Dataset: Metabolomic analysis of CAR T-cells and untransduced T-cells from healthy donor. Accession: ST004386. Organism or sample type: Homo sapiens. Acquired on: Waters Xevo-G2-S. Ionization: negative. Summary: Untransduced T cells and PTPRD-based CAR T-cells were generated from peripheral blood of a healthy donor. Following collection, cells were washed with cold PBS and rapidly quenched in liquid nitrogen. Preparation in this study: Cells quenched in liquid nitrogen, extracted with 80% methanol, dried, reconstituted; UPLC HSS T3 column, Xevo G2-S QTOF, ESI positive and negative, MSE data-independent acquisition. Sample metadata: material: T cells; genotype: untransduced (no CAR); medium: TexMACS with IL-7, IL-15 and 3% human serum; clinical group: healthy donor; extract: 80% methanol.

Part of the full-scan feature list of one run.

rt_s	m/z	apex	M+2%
660	176.964	7.3e3	-
660	136.939	7.0e3	-
660	278.920	5.8e3	-
660	418.905	4.8e3	-
661	337.175	2.2e4	-
661	405.165	4.7e3	-
663	498.307	4.2e3	-
664	412.331	1.3e4	-
664	529.965	5.6e3	-
664	243.887	4.0e3	-
665	295.133	1.0e4	-
665	195.918	4.3e3	-
666	331.260	1.2e4	-
667	187.140	3.1e4	-
667	255.131	7.4e3	-
667	341.119	4.5e3	-
668	347.126	1.0e4	-
668	229.993	5.1e3	-
669	335.232	5.5e3	-
669	299.163	5.0e3	-
670	512.900	3.7e3	-
671	195.146	5.6e3	-
671	341.198	4.1e3	-
672	333.143	1.1e4	-
672	257.184	8.8e3	-
672	225.157	6.4e3	-
673	427.333	1.3e4	-
673	441.141	5.0e3	-
674	243.124	2.3e4	-
674	245.122	7.1e3	-
674	390.209	6.1e3	-
674	241.582	5.2e3	-
674	330.925	4.8e3	-
675	241.584	6.3e3	-
676	243.004	6.9e3	-
676	209.090	4.7e3	-
676	559.297	4.7e3	-
677	253.152	3.3e4	-
677	559.125	2.7e4	-
677	677.350	2.3e4	-
